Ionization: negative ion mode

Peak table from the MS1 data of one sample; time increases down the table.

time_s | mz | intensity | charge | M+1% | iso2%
505 | 449.106 | 1.1e5 | - | - | -
506 | 279.180 | 4.2e5 | - | - | -
506 | 311.062 | 1.7e5 | - | - | -
506 | 246.020 | 1.5e5 | - | - | -
506 | 277.937 | 1.4e5 | - | - | -
506 | 493.062 | 1.2e5 | - | - | -
506 | 405.031 | 1.1e5 | - | - | -
506 | 392.002 | 1.1e5 | - | - | -
508 | 441.035 | 4.2e5 | 1 | 12 | -
508 | 302.026 | 4.0e4 | - | - | -
508 | 217.036 | 5.4e5 | - | - | -
508 | 303.034 | 4.5e5 | - | - | -
508 | 249.026 | 3.4e5 | - | - | -
508 | 224.941 | 3.2e5 | - | - | -
508 | 226.939 | 2.4e5 | - | - | -
508 | 110.025 | 2.0e5 | - | - | -
508 | 297.047 | 1.8e5 | - | - | -
508 | 402.109 | 1.2e5 | - | - | -
508 | 405.085 | 1.1e5 | - | - | -
508 | 446.050 | 1.1e5 | - | - | -
509 | 305.016 | 5.5e5 | - | - | -
509 | 112.987 | 3.3e5 | - | - | -
509 | 114.020 | 2.6e5 | - | - | -
509 | 244.023 | 2.4e5 | - | - | -
509 | 317.016 | 1.9e5 | - | - | -
509 | 239.004 | 1.8e5 | - | - | -
509 | 331.029 | 1.4e5 | - | - | -
509 | 227.016 | 1.1e5 | - | - | -
511 | 83.014 | 4.8e5 | - | - | -
511 | 269.880 | 2.8e5 | - | - | -
511 | 316.037 | 2.2e5 | - | - | -
511 | 312.011 | 1.9e5 | - | - | -
511 | 271.877 | 1.6e5 | - | - | -
511 | 313.017 | 1.6e5 | - | - | -
511 | 229.997 | 1.6e5 | - | - | -
511 | 362.054 | 1.5e5 | - | - | -
512 | 338.045 | 5.4e5 | - | - | -
512 | 322.047 | 4.3e5 | - | - | -
512 | 246.058 | 3.3e5 | - | - | -
512 | 214.013 | 3.3e5 | - | - | -
512 | 363.038 | 2.6e5 | - | - | -
512 | 354.058 | 2.2e5 | - | - | -
512 | 279.173 | 2.2e5 | - | - | -
512 | 336.058 | 1.8e5 | - | - | -
512 | 367.016 | 1.6e5 | - | - | -
512 | 381.049 | 1.6e5 | - | - | -
512 | 419.067 | 1.3e5 | - | - | -
512 | 224.940 | 1.2e5 | - | - | -
512 | 298.026 | 1.2e5 | - | - | -
512 | 379.034 | 1.1e5 | - | - | -
512 | 594.114 | 1.1e5 | - | - | -
513 | 299.022 | 2.9e5 | - | - | -
513 | 358.016 | 5.5e4 | - | - | -
513 | 344.032 | 4.7e4 | - | - | -
513 | 297.024 | 4.7e4 | - | - | -
514 | 160.842 | 5.1e5 | - | - | -
514 | 162.840 | 4.5e5 | - | - | -
514 | 319.031 | 4.3e5 | - | - | -
514 | 86.001 | 4.2e5 | - | - | -
514 | 345.028 | 4.2e5 | 1 | 5 | -
514 | 222.992 | 4.1e5 | - | - | -
514 | 350.054 | 3.9e5 | - | - | -
514 | 202.973 | 2.9e5 | - | - | -
514 | 305.033 | 2.7e5 | - | - | -
514 | 101.004 | 2.5e5 | - | - | -
514 | 144.003 | 2.2e5 | - | - | -
514 | 317.068 | 2.1e5 | - | - | -
514 | 247.046 | 2.0e5 | - | - | -
514 | 319.049 | 1.6e5 | - | - | -
514 | 318.084 | 1.5e5 | - | - | -
514 | 305.072 | 1.5e5 | - | - | -
515 | 333.028 | 4.7e4 | - | - | -
515 | 248.974 | 3.0e5 | - | - | -
515 | 145.971 | 2.7e5 | - | - | -
515 | 245.078 | 2.1e5 | 1 | 3 | -
515 | 377.035 | 2.1e5 | - | - | -
515 | 374.055 | 1.6e5 | - | - | -
515 | 493.060 | 1.3e5 | - | - | -
515 | 276.045 | 1.2e5 | - | - | -
515 | 332.044 | 1.1e5 | - | - | -
516 | 290.089 | 3.9e4 | - | - | -
517 | 144.999 | 5.3e5 | - | - | -
517 | 391.033 | 3.9e5 | - | - | -
517 | 124.988 | 3.5e5 | - | - | -
517 | 320.063 | 3.2e5 | - | - | -
517 | 371.047 | 3.1e5 | 1 | 39 | -
517 | 294.044 | 1.7e5 | - | - | -
517 | 324.047 | 1.7e5 | - | - | -
517 | 285.026 | 1.4e5 | - | - | -
517 | 246.020 | 1.4e5 | - | - | -
517 | 256.966 | 1.1e5 | - | - | -
518 | 152.996 | 5.5e5 | - | - | -
518 | 215.033 | 4.4e5 | - | - | -
518 | 228.010 | 4.3e5 | - | - | -
518 | 134.046 | 4.2e5 | - | - | -
518 | 307.031 | 3.4e5 | - | - | -
518 | 325.042 | 2.8e5 | - | - | -
518 | 229.000 | 1.8e5 | - | - | -
518 | 366.069 | 1.3e5 | - | - | -
518 | 361.023 | 1.1e5 | - | - | -
518 | 336.034 | 1.1e5 | - | - | -
518 | 362.042 | 1.0e5 | - | - | -
518 | 318.048 | 9.9e4 | - | - | -
520 | 135.037 | 5.2e5 | - | - | -
520 | 179.020 | 3.5e5 | - | - | -
520 | 145.035 | 3.1e5 | - | - | -
520 | 114.020 | 2.8e5 | - | - | -
520 | 154.015 | 2.2e5 | - | - | -
520 | 303.034 | 1.9e5 | - | - | -
520 | 297.047 | 1.9e5 | - | - | -
520 | 335.027 | 1.7e5 | - | - | -
520 | 343.053 | 1.7e5 | - | - | -
520 | 339.047 | 1.2e5 | - | - | -
520 | 305.857 | 1.0e5 | - | - | -
520 | 281.036 | 1.0e5 | - | - | -
520 | 289.021 | 9.3e4 | - | - | -
520 | 466.134 | 8.9e4 | - | - | -
520 | 357.031 | 8.7e4 | - | - | -
520 | 237.125 | 8.2e4 | - | - | -
520 | 384.078 | 8.1e4 | - | - | -
521 | 123.062 | 4.2e5 | - | - | -
521 | 271.067 | 3.4e5 | - | - | -
521 | 135.039 | 2.6e5 | - | - | -
521 | 441.070 | 1.7e5 | - | - | -
521 | 402.118 | 1.6e5 | - | - | -
521 | 209.990 | 1.5e5 | - | - | -
521 | 116.035 | 1.5e5 | - | - | -
521 | 246.020 | 1.1e5 | - | - | -
521 | 323.009 | 1.0e5 | - | - | -
521 | 273.073 | 9.2e4 | - | - | -
521 | 359.024 | 7.8e4 | - | - | -
521 | 247.955 | 7.5e4 | - | - | -
521 | 278.182 | 6.9e4 | - | - | -
521 | 316.061 | 6.8e4 | - | - | -
521 | 248.055 | 6.7e4 | - | - | -
521 | 333.046 | 6.4e4 | - | - | -
521 | 438.053 | 6.2e4 | - | - | -
521 | 306.019 | 6.2e4 | - | - | -
521 | 238.007 | 5.9e4 | - | - | -
521 | 284.059 | 5.1e4 | - | - | -
522 | 398.059 | 1.0e5 | - | - | -
523 | 275.041 | 5.5e5 | - | - | -
523 | 242.080 | 5.3e5 | 1 | 17 | -
523 | 154.062 | 4.3e5 | - | - | -
523 | 192.989 | 2.4e5 | - | - | -
523 | 278.931 | 2.1e5 | - | - | -
523 | 161.026 | 2.0e5 | - | - | -
523 | 177.041 | 1.9e5 | - | - | -
523 | 137.025 | 1.5e5 | - | - | -
523 | 160.025 | 1.3e5 | - | - | -
523 | 321.028 | 1.3e5 | - | - | -
523 | 279.172 | 1.2e5 | - | - | -
523 | 118.015 | 1.1e5 | - | - | -
523 | 295.013 | 1.0e5 | - | - | -
523 | 247.029 | 1.0e5 | - | - | -
523 | 349.040 | 9.1e4 | - | - | -
523 | 279.083 | 9.1e4 | - | - | -
523 | 390.037 | 8.9e4 | - | - | -
523 | 365.084 | 8.3e4 | - | - | -
523 | 288.976 | 7.0e4 | - | - | -
523 | 392.037 | 7.0e4 | - | - | -
523 | 261.025 | 6.7e4 | - | - | -
523 | 351.021 | 6.3e4 | - | - | -
523 | 401.110 | 6.1e4 | - | - | -
523 | 386.123 | 5.9e4 | - | - | -
523 | 277.935 | 5.7e4 | - | - | -
523 | 390.049 | 5.7e4 | - | - | -
523 | 341.020 | 5.4e4 | - | - | -
523 | 387.067 | 5.3e4 | - | - | -
524 | 392.134 | 2.4e5 | 1 | 11 | -
524 | 157.124 | 2.3e5 | - | - | -
524 | 135.046 | 2.1e5 | - | - | -
524 | 142.051 | 2.0e5 | - | - | -
524 | 393.080 | 2.0e5 | 1 | 42 | -
524 | 84.009 | 1.8e5 | - | - | -
524 | 369.014 | 1.1e5 | - | - | -
524 | 411.090 | 9.2e4 | - | - | -
524 | 364.107 | 7.7e4 | - | - | -
524 | 274.058 | 7.4e4 | - | - | -
524 | 264.072 | 6.3e4 | - | - | -
524 | 244.986 | 6.0e4 | - | - | -
524 | 612.159 | 5.9e4 | - | - | -
524 | 229.036 | 5.2e4 | - | - | -
524 | 223.047 | 5.1e4 | - | - | -
524 | 467.086 | 5.1e4 | - | - | -
524 | 364.119 | 4.9e4 | - | - | -
524 | 361.070 | 4.9e4 | - | - | -
524 | 254.970 | 4.5e4 | - | - | -
524 | 231.062 | 4.4e4 | - | - | -
524 | 277.038 | 4.1e4 | - | - | -
525 | 448.123 | 1.2e5 | 1 | 35 | -
526 | 171.007 | 5.5e5 | - | - | -
526 | 318.097 | 5.2e5 | 1 | 10 | -
526 | 308.099 | 2.8e5 | - | - | -
526 | 344.079 | 2.1e5 | - | - | -
526 | 197.022 | 2.1e5 | - | - | -
526 | 391.002 | 2.0e5 | 1 | 18 | -
526 | 279.178 | 1.9e5 | - | - | -
526 | 408.097 | 8.7e4 | - | - | -
526 | 227.202 | 7.9e4 | - | - | -
526 | 304.037 | 7.9e4 | - | - | -
526 | 230.986 | 7.8e4 | - | - | -
526 | 246.020 | 7.6e4 | - | - | -
526 | 293.176 | 7.5e4 | - | - | -
526 | 309.096 | 6.7e4 | - | - | -
526 | 431.051 | 6.6e4 | - | - | -
526 | 291.053 | 6.3e4 | - | - | -
526 | 369.056 | 5.6e4 | - | - | -
526 | 280.041 | 5.4e4 | - | - | -
526 | 237.004 | 5.3e4 | - | - | -
526 | 337.090 | 5.0e4 | - | - | -
526 | 279.004 | 5.0e4 | - | - | -
526 | 374.064 | 4.8e4 | - | - | -
526 | 230.998 | 4.4e4 | - | - | -
526 | 395.045 | 4.3e4 | - | - | -
526 | 294.084 | 3.8e4 | - | - | -
527 | 256.096 | 1.6e5 | - | - | -
527 | 293.050 | 1.5e5 | - | - | -
527 | 141.031 | 4.9e5 | - | - | -
527 | 121.030 | 3.1e5 | - | - | -
527 | 88.041 | 1.9e5 | - | - | -
527 | 143.035 | 1.4e5 | - | - | -
527 | 231.051 | 1.3e5 | - | - | -
527 | 367.070 | 1.0e5 | - | - | -
527 | 319.068 | 6.8e4 | - | - | -
527 | 458.155 | 6.3e4 | - | - | -
527 | 391.090 | 4.7e4 | - | - | -
527 | 325.024 | 4.7e4 | - | - | -
527 | 331.068 | 4.5e4 | - | - | -
527 | 320.033 | 4.2e4 | - | - | -
527 | 250.145 | 4.1e4 | - | - | -
527 | 294.982 | 4.1e4 | - | - | -
528 | 110.025 | 5.1e5 | - | - | -
528 | 171.067 | 9.6e4 | - | - | -
528 | 233.155 | 5.8e4 | - | - | -
528 | 237.062 | 5.6e4 | - | - | -
528 | 442.074 | 4.9e4 | - | - | -
530 | 323.063 | 4.0e5 | 1 | 12 | -
530 | 92.048 | 2.5e5 | - | - | -
530 | 357.068 | 2.4e5 | - | - | -
530 | 341.073 | 2.2e5 | - | - | -
530 | 215.056 | 1.3e5 | - | - | -
530 | 145.003 | 1.3e5 | - | - | -
530 | 138.020 | 1.3e5 | - | - | -
530 | 135.945 | 9.8e4 | - | - | -
530 | 353.037 | 9.6e4 | - | - | -
530 | 277.145 | 9.0e4 | - | - | -
530 | 83.025 | 8.7e4 | - | - | -
530 | 336.063 | 7.9e4 | - | - | -
530 | 295.068 | 7.8e4 | - | - | -
530 | 387.079 | 6.8e4 | - | - | -
530 | 280.983 | 6.0e4 | - | - | -
530 | 100.987 | 5.8e4 | - | - | -
530 | 351.022 | 5.6e4 | - | - | -
530 | 227.016 | 5.5e4 | - | - | -
530 | 505.105 | 5.4e4 | - | - | -
530 | 361.040 | 4.9e4 | - | - | -
530 | 262.065 | 4.9e4 | - | - | -
530 | 243.052 | 4.7e4 | - | - | -
530 | 372.051 | 4.0e4 | - | - | -
530 | 434.095 | 3.8e4 | - | - | -
531 | 333.045 | 7.5e4 | - | - | -
531 | 422.144 | 5.0e4 | - | - | -
531 | 368.089 | 1.0e5 | - | - | -
531 | 114.056 | 8.8e4 | - | - | -
531 | 148.022 | 8.4e4 | - | - | -
531 | 126.020 | 7.5e4 | - | - | -
531 | 348.075 | 6.7e4 | - | - | -
531 | 440.073 | 4.2e4 | - | - | -
533 | 378.099 | 1.9e5 | - | - | -
533 | 144.968 | 4.5e5 | - | - | -
533 | 664.121 | 4.4e5 | 1 | 33 | 10
533 | 369.085 | 4.2e5 | 1 | 19 | -
533 | 134.989 | 2.3e5 | - | - | -
533 | 233.031 | 2.0e5 | - | - | -
533 | 375.087 | 1.4e5 | - | - | -
533 | 312.066 | 1.3e5 | - | - | -
533 | 129.031 | 1.1e5 | - | - | -
533 | 159.067 | 9.9e4 | - | - | -
533 | 353.072 | 8.2e4 | - | - | -
533 | 111.020 | 7.9e4 | - | - | -
533 | 413.075 | 7.6e4 | - | - | -
533 | 100.988 | 7.0e4 | - | - | -
533 | 287.040 | 6.8e4 | - | - | -
533 | 273.073 | 6.8e4 | - | - | -
533 | 241.218 | 5.2e4 | - | - | -
533 | 346.047 | 5.1e4 | - | - | -
533 | 420.072 | 4.5e4 | - | - | -
533 | 397.061 | 4.1e4 | - | - | -
533 | 631.179 | 4.1e4 | - | - | -
533 | 399.096 | 3.9e4 | - | - | -
534 | 337.058 | 3.7e5 | 1 | 18 | -
534 | 380.065 | 1.3e5 | - | - | -
534 | 383.065 | 5.2e5 | - | - | -
534 | 128.983 | 2.7e5 | - | - | -
534 | 364.058 | 2.0e5 | - | - | -
534 | 304.068 | 1.9e5 | - | - | -
534 | 125.025 | 1.2e5 | - | - | -
534 | 80.965 | 1.1e5 | - | - | -
534 | 343.035 | 1.0e5 | - | - | -
534 | 179.056 | 9.9e4 | - | - | -
534 | 188.020 | 8.5e4 | - | - | -
534 | 364.070 | 7.9e4 | - | - | -
534 | 123.902 | 6.5e4 | - | - | -
534 | 309.082 | 6.1e4 | - | - | -
534 | 259.046 | 6.0e4 | - | - | -
534 | 399.042 | 4.2e4 | - | - | -
536 | 409.100 | 5.6e4 | 1 | 14 | -
536 | 145.022 | 2.4e5 | 1 | 18 | -
536 | 145.033 | 1.4e5 | - | - | -
536 | 88.988 | 1.3e5 | - | - | -
536 | 144.996 | 1.2e5 | - | - | -
536 | 144.965 | 1.0e5 | - | - | -
536 | 222.992 | 9.9e4 | - | - | -
536 | 86.025 | 9.4e4 | - | - | -
536 | 112.012 | 8.2e4 | - | - | -
536 | 269.015 | 8.1e4 | - | - | -
536 | 345.068 | 7.4e4 | - | - | -
536 | 165.097 | 6.9e4 | - | - | -
536 | 379.102 | 3.8e4 | - | - | -
537 | 166.055 | 2.6e5 | - | - | -
537 | 135.025 | 2.1e5 | - | - | -
537 | 382.081 | 1.4e5 | 1 | 24 | -
537 | 402.061 | 8.7e4 | - | - | -
537 | 115.077 | 7.5e4 | - | - | -
537 | 217.030 | 5.1e4 | - | - | -
537 | 281.029 | 3.9e4 | - | - | -
539 | 381.085 | 1.2e5 | - | - | -
539 | 145.009 | 5.1e5 | - | - | -
539 | 128.048 | 2.3e5 | - | - | -
539 | 419.068 | 1.9e5 | - | - | -
539 | 95.980 | 1.6e5 | - | - | -
539 | 172.026 | 1.4e5 | - | - | -
539 | 439.090 | 1.3e5 | - | - | -
539 | 113.036 | 1.1e5 | - | - | -
539 | 203.020 | 9.8e4 | - | - | -
539 | 202.973 | 9.4e4 | - | - | -
539 | 384.068 | 8.3e4 | - | - | -
539 | 441.051 | 8.2e4 | - | - | -
539 | 96.009 | 7.7e4 | - | - | -
539 | 185.082 | 6.7e4 | - | - | -
539 | 162.041 | 6.4e4 | - | - | -
539 | 379.051 | 5.8e4 | - | - | -
539 | 126.020 | 5.7e4 | - | - | -
539 | 127.040 | 5.5e4 | - | - | -
539 | 409.064 | 4.8e4 | - | - | -
539 | 360.039 | 4.5e4 | - | - | -
539 | 245.007 | 3.9e4 | - | - | -
540 | 351.074 | 1.7e5 | - | - | -
540 | 423.040 | 1.1e5 | 1 | 10 | 12
540 | 294.994 | 4.1e4 | - | - | -
540 | 378.037 | 3.8e4 | - | - | -
540 | 228.000 | 5.3e5 | - | - | -
540 | 409.044 | 2.6e5 | - | - | -
540 | 76.970 | 2.1e5 | - | - | -
540 | 277.057 | 1.8e5 | - | - | -
540 | 409.080 | 1.4e5 | - | - | -
540 | 381.049 | 1.2e5 | - | - | -
540 | 330.047 | 9.2e4 | - | - | -
540 | 244.047 | 6.8e4 | - | - | -
540 | 331.556 | 6.1e4 | - | - | -
540 | 227.008 | 5.6e4 | - | - | -
540 | 100.988 | 5.3e4 | - | - | -
540 | 230.998 | 5.0e4 | - | - | -
540 | 465.070 | 5.0e4 | - | - | -
540 | 408.083 | 4.9e4 | - | - | -
540 | 487.094 | 4.0e4 | - | - | -
542 | 334.059 | 1.8e5 | 1 | 25 | 13
542 | 266.060 | 9.6e4 | - | - | -
542 | 426.071 | 7.1e4 | - | - | -
542 | 427.055 | 6.9e4 | - | - | -
542 | 380.049 | 6.7e4 | - | - | -
542 | 333.063 | 4.5e4 | - | - | -
542 | 352.070 | 4.7e5 | - | - | -
542 | 401.058 | 4.4e5 | - | - | -
542 | 408.060 | 3.6e5 | - | - | -
542 | 165.020 | 3.1e5 | - | - | -
542 | 313.024 | 3.0e5 | - | - | -
542 | 145.023 | 1.7e5 | - | - | -
542 | 381.032 | 1.1e5 | - | - | -
542 | 171.103 | 8.9e4 | - | - | -
542 | 185.112 | 8.9e4 | - | - | -
542 | 100.004 | 8.4e4 | - | - | -
542 | 205.036 | 7.6e4 | - | - | -
542 | 379.033 | 7.5e4 | - | - | -
542 | 256.237 | 7.3e4 | - | - | -
542 | 397.044 | 6.6e4 | - | - | -
542 | 425.074 | 6.0e4 | - | - | -
542 | 425.087 | 5.6e4 | - | - | -
542 | 422.076 | 5.5e4 | - | - | -
542 | 87.045 | 5.3e4 | - | - | -
542 | 216.015 | 5.0e4 | - | - | -
542 | 446.992 | 4.9e4 | - | - | -
542 | 329.016 | 4.9e4 | - | - | -
542 | 231.051 | 4.2e4 | - | - | -
542 | 137.941 | 4.0e4 | - | - | -
543 | 245.031 | 5.4e5 | 1 | 12 | -
543 | 130.015 | 5.3e5 | - | - | -
543 | 341.073 | 3.0e5 | - | - | -
543 | 346.057 | 2.8e5 | 1 | 11 | -
